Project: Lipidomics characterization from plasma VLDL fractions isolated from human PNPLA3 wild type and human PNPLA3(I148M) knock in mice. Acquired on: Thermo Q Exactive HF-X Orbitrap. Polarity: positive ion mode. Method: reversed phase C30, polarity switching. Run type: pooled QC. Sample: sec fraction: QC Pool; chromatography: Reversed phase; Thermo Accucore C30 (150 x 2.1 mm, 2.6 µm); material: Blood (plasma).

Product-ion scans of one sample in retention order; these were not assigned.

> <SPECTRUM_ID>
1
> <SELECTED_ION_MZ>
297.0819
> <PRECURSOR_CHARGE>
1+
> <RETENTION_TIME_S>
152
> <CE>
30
m/z	RA
73.047	124
76.923	54
78.092	53
91.058	121
114.073	53
177.881	52
225.043	162
249.237	52
265.019	94
266.999	96
281.050	1000
283.030	822

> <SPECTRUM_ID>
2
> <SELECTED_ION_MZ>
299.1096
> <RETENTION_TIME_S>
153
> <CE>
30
m/z	RA
91.051	80
111.898	85
140.101	81
213.821	71
281.050	1000
283.029	220
283.048	225
285.027	130
299.110	141

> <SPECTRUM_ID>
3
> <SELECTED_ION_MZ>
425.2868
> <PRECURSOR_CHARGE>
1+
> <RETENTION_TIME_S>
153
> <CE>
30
m/z	RA
58.978	97
64.939	122
133.086	129
139.878	129
140.081	100
149.897	110
153.106	100
210.921	97
282.798	100
302.990	119
327.006	138
425.286	1000

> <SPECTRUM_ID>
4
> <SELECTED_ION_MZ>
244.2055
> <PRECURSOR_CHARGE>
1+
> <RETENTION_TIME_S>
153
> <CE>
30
m/z	RA
244.176	6
244.205	1000

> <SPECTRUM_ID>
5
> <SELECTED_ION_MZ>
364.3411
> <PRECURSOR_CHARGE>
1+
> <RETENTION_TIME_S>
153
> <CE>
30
m/z	RA
54.957	466
56.915	439
89.060	1000
151.096	694
190.223	495
208.822	436

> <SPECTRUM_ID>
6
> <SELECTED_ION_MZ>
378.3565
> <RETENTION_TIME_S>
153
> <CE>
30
m/z	RA
54.056	569
58.086	633
62.920	625
156.055	667
337.104	1000

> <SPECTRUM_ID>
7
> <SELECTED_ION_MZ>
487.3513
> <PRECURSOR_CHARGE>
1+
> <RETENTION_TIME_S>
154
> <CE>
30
m/z	RA
53.988	271
61.970	285
161.971	351
167.063	289
274.776	303
326.833	303
342.730	331
346.332	1000
360.099	330
487.358	477

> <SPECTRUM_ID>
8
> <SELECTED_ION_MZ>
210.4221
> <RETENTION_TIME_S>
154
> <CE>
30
m/z	RA
119.072	228
119.891	257
168.054	272
168.076	1000
189.000	214
192.102	365

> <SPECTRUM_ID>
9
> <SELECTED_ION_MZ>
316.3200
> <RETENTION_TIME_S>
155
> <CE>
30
m/z	RA
51.933	54
54.067	63
75.036	50
82.961	51
137.040	57
165.077	50
186.135	66
210.072	1000
282.826	66
316.320	512

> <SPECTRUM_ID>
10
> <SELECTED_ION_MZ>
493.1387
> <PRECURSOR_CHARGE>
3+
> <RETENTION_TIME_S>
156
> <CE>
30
m/z	RA
184.221	177
210.522	147
210.547	209
210.560	1000
210.577	596
214.316	273
214.325	244
230.190	151
273.006	198
302.550	288
470.655	149
730.367	175
849.689	181
889.071	140

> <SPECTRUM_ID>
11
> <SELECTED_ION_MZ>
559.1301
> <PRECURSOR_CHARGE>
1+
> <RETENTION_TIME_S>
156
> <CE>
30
m/z	RA
59.942	611
104.854	609
130.110	631
136.113	569
145.818	616
148.164	589
183.817	594
224.141	643
258.909	657
261.148	611
276.305	826
342.289	632
398.700	676
559.130	1000

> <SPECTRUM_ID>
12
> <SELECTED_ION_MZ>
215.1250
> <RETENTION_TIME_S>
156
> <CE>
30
m/z	RA
72.105	87
73.964	78
107.006	80
149.192	92
197.174	80
213.152	219
213.164	310
215.125	1000

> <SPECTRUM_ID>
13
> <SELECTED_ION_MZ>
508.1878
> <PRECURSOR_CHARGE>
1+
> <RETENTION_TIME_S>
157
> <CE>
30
m/z	RA
80.963	884
159.201	899
280.719	847
309.262	838
404.993	803
499.805	1000

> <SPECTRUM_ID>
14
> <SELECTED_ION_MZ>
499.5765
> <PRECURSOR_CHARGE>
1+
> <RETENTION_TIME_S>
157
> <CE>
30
m/z	RA
67.944	117
104.107	1000
104.977	125
105.111	341
131.904	114
184.073	672
185.077	281
186.077	427
187.081	195
363.037	119
409.297	107

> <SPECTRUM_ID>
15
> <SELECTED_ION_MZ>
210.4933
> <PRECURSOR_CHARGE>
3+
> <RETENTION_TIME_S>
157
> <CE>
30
m/z	RA
62.623	200
72.631	216
128.019	327
156.449	200
168.076	1000
177.127	211
190.993	212
214.309	255
214.319	373
214.329	265
214.607	306
214.620	431
302.555	376
364.730	214

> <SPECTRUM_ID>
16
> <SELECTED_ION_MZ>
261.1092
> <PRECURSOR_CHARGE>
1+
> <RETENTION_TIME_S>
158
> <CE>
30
m/z	RA
61.953	40
105.057	36
135.085	38
180.147	35
209.249	37
211.992	250
226.789	32
248.853	28
261.109	1000

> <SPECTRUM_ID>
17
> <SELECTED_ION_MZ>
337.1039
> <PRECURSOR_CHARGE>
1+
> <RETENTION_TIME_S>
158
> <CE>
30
m/z	RA
108.038	97
154.135	68
256.308	91
302.047	83
337.104	1000

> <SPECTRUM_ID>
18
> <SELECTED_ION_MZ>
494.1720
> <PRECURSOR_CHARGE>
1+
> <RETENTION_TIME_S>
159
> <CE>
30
m/z	RA
90.870	851
112.101	836
184.055	991
185.147	1000

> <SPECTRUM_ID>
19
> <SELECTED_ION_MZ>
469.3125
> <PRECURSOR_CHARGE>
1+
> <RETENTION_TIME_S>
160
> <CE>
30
m/z	RA
57.071	151
58.986	192
71.086	165
89.060	598
90.064	192
102.088	176
133.086	519
134.828	150
154.817	181
420.013	184
469.313	1000

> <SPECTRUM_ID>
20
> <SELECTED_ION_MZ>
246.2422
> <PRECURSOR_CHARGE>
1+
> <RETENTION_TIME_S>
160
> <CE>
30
m/z	RA
94.110	35
116.948	38
126.949	40
146.047	46
175.810	40
207.140	43
210.173	94
210.183	650
246.242	1000

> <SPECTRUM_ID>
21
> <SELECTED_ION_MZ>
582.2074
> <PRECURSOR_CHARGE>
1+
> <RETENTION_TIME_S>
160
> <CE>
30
m/z	RA
54.044	698
55.026	907
74.893	1000
80.049	835
150.944	923
156.023	969
234.031	801
246.903	788
325.865	905
368.746	852

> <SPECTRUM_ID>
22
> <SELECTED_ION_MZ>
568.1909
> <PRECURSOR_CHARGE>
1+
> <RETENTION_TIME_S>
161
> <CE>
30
m/z	RA
88.933	779
334.154	781
400.891	849
413.243	1000
438.356	836
504.325	857
544.401	790

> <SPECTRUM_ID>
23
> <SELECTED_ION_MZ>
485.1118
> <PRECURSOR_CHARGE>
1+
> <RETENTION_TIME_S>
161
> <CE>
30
m/z	RA
52.975	242
89.060	306
126.162	269
133.085	243
142.098	254
170.943	298
214.270	247
332.863	265
440.487	306
485.111	1000

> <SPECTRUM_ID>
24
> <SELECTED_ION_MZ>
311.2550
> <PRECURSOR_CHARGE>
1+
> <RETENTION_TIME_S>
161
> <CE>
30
m/z	RA
157.187	187
161.929	171
259.097	173
311.255	1000

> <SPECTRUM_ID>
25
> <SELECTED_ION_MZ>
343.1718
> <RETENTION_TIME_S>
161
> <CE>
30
m/z	RA
65.090	187
69.045	155
80.988	191
105.034	563
163.075	1000
211.903	489
211.919	876
254.205	192
282.255	179
300.193	180

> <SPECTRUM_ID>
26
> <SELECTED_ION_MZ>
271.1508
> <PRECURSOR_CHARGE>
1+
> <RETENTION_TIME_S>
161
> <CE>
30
m/z	RA
54.067	99
74.879	88
83.073	101
101.037	106
108.105	96
157.150	88
161.915	97
167.104	95
187.170	107
194.230	128
211.094	109
224.970	99
264.724	98
271.151	1000

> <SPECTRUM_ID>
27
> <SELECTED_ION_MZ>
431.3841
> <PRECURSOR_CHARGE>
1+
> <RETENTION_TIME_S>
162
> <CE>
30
m/z	RA
61.918	108
87.062	122
117.977	133
169.202	123
176.875	121
211.003	155
211.009	359
211.022	1000
222.973	111
384.953	118

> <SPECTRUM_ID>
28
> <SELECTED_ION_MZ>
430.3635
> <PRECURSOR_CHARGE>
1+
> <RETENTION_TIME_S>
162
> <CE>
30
m/z	RA
56.045	115
56.046	118
86.913	118
167.924	130
210.989	186
211.002	1000
211.018	254
211.031	121
213.806	127

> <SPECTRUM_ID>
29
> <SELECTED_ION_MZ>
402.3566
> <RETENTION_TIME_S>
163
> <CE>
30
m/z	RA
52.988	87
71.977	90
76.886	102
99.030	86
116.842	96
119.983	88
211.163	1000
283.263	841
338.777	85
349.016	102
375.122	84

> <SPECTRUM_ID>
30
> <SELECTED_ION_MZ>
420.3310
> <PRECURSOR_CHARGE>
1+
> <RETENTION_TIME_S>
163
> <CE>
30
m/z	RA
55.013	103
57.070	150
63.083	99
105.009	91
171.137	1000
302.301	108
381.841	111
404.101	95
